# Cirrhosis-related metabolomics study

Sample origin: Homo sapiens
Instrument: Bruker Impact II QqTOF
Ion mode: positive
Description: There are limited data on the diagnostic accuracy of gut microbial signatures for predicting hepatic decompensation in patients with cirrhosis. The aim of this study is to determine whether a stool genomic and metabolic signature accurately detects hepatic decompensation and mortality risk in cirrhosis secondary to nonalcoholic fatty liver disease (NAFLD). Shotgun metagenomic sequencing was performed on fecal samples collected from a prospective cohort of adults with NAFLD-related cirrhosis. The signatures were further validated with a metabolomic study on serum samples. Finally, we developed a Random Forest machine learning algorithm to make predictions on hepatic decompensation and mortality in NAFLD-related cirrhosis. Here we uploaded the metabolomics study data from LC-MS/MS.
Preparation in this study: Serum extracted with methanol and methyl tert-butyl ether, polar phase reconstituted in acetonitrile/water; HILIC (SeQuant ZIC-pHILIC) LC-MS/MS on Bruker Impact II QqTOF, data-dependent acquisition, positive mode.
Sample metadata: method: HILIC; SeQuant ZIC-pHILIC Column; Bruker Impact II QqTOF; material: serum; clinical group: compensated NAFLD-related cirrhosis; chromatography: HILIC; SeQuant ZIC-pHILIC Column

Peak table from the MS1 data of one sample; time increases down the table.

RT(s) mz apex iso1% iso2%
259 803.761 1.9e3 - -
259 830.177 1.9e3 - -
259 800.554 1.9e3 - -
259 795.156 1.9e3 - -
259 771.739 1.8e3 - -
259 762.935 1.8e3 - -
259 733.680 1.8e3 - -
259 766.530 1.8e3 - -
259 838.786 1.8e3 - -
259 806.963 1.7e3 - -
259 823.977 1.7e3 - -
259 830.378 1.7e3 - -
259 832.783 1.6e3 - -
259 826.978 1.6e3 - -
259 850.193 1.6e3 - -
259 798.552 1.5e3 - -
259 868.402 1.5e3 - -
259 699.658 1.5e3 - -
259 856.197 1.5e3 - -
259 862.599 1.5e3 - -
259 807.163 1.5e3 - -
259 829.579 1.5e3 - -
259 168.103 1.4e3 - -
259 745.702 1.4e3 - -
259 821.770 1.4e3 - -
259 736.708 1.4e3 - -
259 711.498 1.4e3 - -
259 714.168 1.4e3 - -
259 694.656 1.4e3 91 -
259 853.394 1.3e3 - -
259 785.753 1.3e3 - -
259 853.794 1.3e3 - -
259 873.608 1.3e3 - -
259 738.685 1.3e3 - -
259 736.016 1.2e3 - -
259 856.796 1.2e3 - -
259 727.708 1.2e3 - -
259 823.577 1.2e3 - -
259 858.999 1.2e3 - -
259 818.967 1.2e3 - -
